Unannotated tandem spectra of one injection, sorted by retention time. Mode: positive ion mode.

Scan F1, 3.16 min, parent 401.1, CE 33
1. [122.1]=23
2. [129.9]=21
3. [174.0]=237
4. [190.0]=455
5. [238.2]=38
6. [239.2]=69
7. [269.2]=108
8. [295.1]=22
9. [350.5]=28
10. [351.5]=447
11. [352.1]=1000
12. [382.3]=45
13. [383.3]=60

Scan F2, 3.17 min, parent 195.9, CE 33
1. [163.8]=1000
2. [177.0]=41
3. [177.9]=39
4. [179.1]=26
5. [181.5]=50

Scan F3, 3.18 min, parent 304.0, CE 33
1. [199.0]=190
2. [285.8]=87
3. [286.9]=1000

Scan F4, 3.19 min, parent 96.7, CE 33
1. [68.9]=12
2. [97.0]=1000

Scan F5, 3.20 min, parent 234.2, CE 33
1. [217.2]=1000

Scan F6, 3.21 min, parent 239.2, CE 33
1. [90.8]=70
2. [104.8]=63
3. [132.9]=141
4. [159.3]=77
5. [161.2]=59
6. [162.9]=57
7. [164.0]=83
8. [165.2]=89
9. [175.0]=78
10. [177.1]=57
11. [178.0]=53
12. [179.1]=68
13. [183.1]=60
14. [192.0]=200
15. [193.1]=231
16. [194.3]=152
17. [195.1]=96
18. [197.2]=434
19. [202.5]=69
20. [206.0]=162
21. [207.0]=71
22. [208.2]=123
23. [210.1]=89
24. [211.2]=252
25. [220.2]=683
26. [221.0]=1000
27. [222.1]=233
28. [225.9]=53

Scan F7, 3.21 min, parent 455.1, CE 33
1. [239.0]=1000

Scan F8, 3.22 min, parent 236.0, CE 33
1. [217.4]=65
2. [218.1]=1000
3. [219.0]=119

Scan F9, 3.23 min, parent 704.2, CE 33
1. [492.3]=30
2. [524.3]=396
3. [542.2]=203
4. [654.5]=57
5. [686.3]=1000

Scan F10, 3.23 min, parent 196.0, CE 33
1. [163.2]=203
2. [164.0]=1000
3. [177.0]=86
4. [178.0]=94
5. [179.1]=37
6. [181.6]=55

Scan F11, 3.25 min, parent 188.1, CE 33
1. [169.9]=1000

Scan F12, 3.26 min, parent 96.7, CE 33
1. [95.9]=858
2. [97.0]=1000

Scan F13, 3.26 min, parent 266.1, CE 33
1. [231.1]=1000

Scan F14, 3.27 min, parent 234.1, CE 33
1. [217.1]=1000

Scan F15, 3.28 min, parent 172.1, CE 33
1. [89.1]=31
2. [152.9]=50
3. [154.3]=126
4. [155.0]=1000

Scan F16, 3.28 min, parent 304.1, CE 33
1. [199.0]=191
2. [271.0]=27
3. [285.5]=34
4. [286.8]=1000

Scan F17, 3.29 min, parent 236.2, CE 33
1. [159.0]=1000
2. [217.6]=24
3. [218.2]=78
4. [218.8]=108

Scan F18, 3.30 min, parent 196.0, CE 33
1. [163.2]=161
2. [163.9]=1000
3. [177.2]=46
4. [178.1]=47
5. [179.1]=27
6. [181.8]=41

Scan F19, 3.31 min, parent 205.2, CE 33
1. [149.0]=86
2. [169.0]=90
3. [170.1]=295
4. [174.0]=32
5. [186.0]=421
6. [187.0]=1000
7. [187.9]=84

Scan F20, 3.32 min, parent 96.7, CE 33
1. [95.9]=1000
2. [96.9]=909

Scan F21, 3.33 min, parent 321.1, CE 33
1. [182.1]=1000
2. [301.9]=24
3. [303.0]=244

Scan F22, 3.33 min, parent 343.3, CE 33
1. [148.1]=26
2. [159.9]=41
3. [204.0]=306
4. [205.4]=87
5. [206.1]=293
6. [206.9]=1000
7. [208.1]=80
8. [281.1]=335
9. [282.2]=56
10. [325.2]=295
11. [326.2]=102

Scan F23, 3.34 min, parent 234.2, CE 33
1. [217.1]=1000

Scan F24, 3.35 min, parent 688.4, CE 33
1. [329.3]=30
2. [494.3]=1000
3. [508.4]=24
4. [525.7]=170
5. [526.3]=960
6. [656.2]=360

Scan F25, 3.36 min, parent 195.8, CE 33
1. [163.2]=233
2. [163.9]=1000
3. [177.1]=53
4. [178.0]=43
5. [179.0]=22
6. [181.7]=58

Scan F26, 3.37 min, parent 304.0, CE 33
1. [111.0]=20
2. [199.0]=172
3. [285.2]=37
4. [285.8]=45
5. [286.8]=1000

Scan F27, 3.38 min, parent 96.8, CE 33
1. [55.0]=8
2. [97.0]=1000

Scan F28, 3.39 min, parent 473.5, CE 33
1. [163.0]=1000
2. [164.1]=79
3. [375.4]=57

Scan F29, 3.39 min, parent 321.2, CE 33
1. [164.1]=34
2. [182.0]=1000
3. [303.0]=132

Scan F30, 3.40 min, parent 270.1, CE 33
1. [83.8]=1000
2. [224.1]=56
3. [251.9]=654
4. [253.0]=29

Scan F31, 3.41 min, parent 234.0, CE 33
1. [217.0]=1000

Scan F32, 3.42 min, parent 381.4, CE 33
1. [163.1]=1000
2. [219.1]=320

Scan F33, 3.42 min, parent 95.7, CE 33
1. [94.8]=604
2. [95.9]=1000

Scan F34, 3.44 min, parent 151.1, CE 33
1. [122.3]=42
2. [123.1]=1000
3. [124.0]=149
4. [151.0]=244

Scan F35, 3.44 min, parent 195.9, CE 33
1. [163.0]=150
2. [163.9]=1000
3. [177.1]=57
4. [178.1]=56
5. [179.0]=26
6. [181.6]=55

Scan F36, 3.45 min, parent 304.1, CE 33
1. [199.2]=210
2. [257.2]=170
3. [258.2]=101
4. [272.1]=28
5. [285.2]=589
6. [286.3]=389
7. [287.0]=1000

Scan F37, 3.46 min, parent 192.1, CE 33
1. [175.0]=1000

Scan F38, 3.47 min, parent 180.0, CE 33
1. [90.9]=60
2. [107.0]=28
3. [131.9]=129
4. [133.0]=458
5. [133.9]=323
6. [135.0]=51
7. [145.0]=21
8. [146.9]=32
9. [147.9]=62
10. [151.1]=44
11. [152.1]=31
12. [161.0]=110
13. [162.2]=135
14. [163.0]=1000
15. [180.0]=26

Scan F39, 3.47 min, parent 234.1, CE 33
1. [215.1]=33
2. [216.2]=38
3. [217.0]=1000

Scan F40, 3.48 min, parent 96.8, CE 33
1. [95.9]=1000
2. [96.9]=967

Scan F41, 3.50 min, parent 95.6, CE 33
1. [94.9]=449
2. [95.9]=1000

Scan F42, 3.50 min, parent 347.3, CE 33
1. [185.0]=1000
2. [186.1]=83
3. [285.1]=21
4. [300.2]=22
5. [302.2]=30
6. [311.0]=119
7. [312.1]=25
8. [314.3]=22
9. [315.3]=38
10. [328.2]=357
11. [329.2]=223
12. [330.1]=83

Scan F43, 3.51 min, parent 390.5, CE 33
1. [312.5]=30
2. [313.4]=1000
3. [314.4]=387
4. [315.4]=65
5. [325.3]=360
6. [326.3]=326
7. [327.3]=84
8. [343.3]=130
9. [344.3]=104
10. [345.3]=39
11. [371.3]=763
12. [372.4]=551
13. [373.4]=161

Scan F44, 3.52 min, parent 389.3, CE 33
1. [313.2]=1000
2. [314.3]=290
3. [324.4]=55
4. [325.2]=404
5. [326.2]=230
6. [342.5]=28
7. [343.4]=166
8. [344.3]=71
9. [370.5]=85
10. [371.4]=755
11. [372.3]=303

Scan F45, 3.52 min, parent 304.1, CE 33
1. [199.1]=182
2. [285.4]=68
3. [286.3]=134
4. [287.0]=1000

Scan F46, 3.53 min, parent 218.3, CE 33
1. [69.8]=49
2. [87.9]=201
3. [102.1]=155
4. [106.0]=187
5. [155.0]=41
6. [173.1]=22
7. [174.2]=52
8. [200.1]=1000
9. [201.2]=156

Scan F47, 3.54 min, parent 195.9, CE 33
1. [163.2]=262
2. [163.9]=1000
3. [176.9]=49
4. [178.0]=50
5. [179.0]=30
6. [181.8]=40

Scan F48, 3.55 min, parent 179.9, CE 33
1. [123.1]=31
2. [132.0]=159
3. [133.0]=478
4. [134.0]=226
5. [135.1]=24
6. [137.1]=25
7. [146.9]=52
8. [148.0]=66
9. [150.9]=83
10. [152.1]=56
11. [161.0]=80
12. [162.2]=239
13. [163.0]=1000
14. [180.2]=23

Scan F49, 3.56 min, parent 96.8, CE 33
1. [95.9]=1000
2. [97.0]=729

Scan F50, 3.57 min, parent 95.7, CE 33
1. [94.9]=566
2. [95.8]=1000

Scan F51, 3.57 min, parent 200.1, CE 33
1. [111.0]=34
2. [182.0]=1000

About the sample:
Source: Nicotiana tabacum
This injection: method: LC-MS positive ion mode, Thermo LTQ; material: leaf; strain: White Burley
Data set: M-CMV infected Nicotiana tabacum
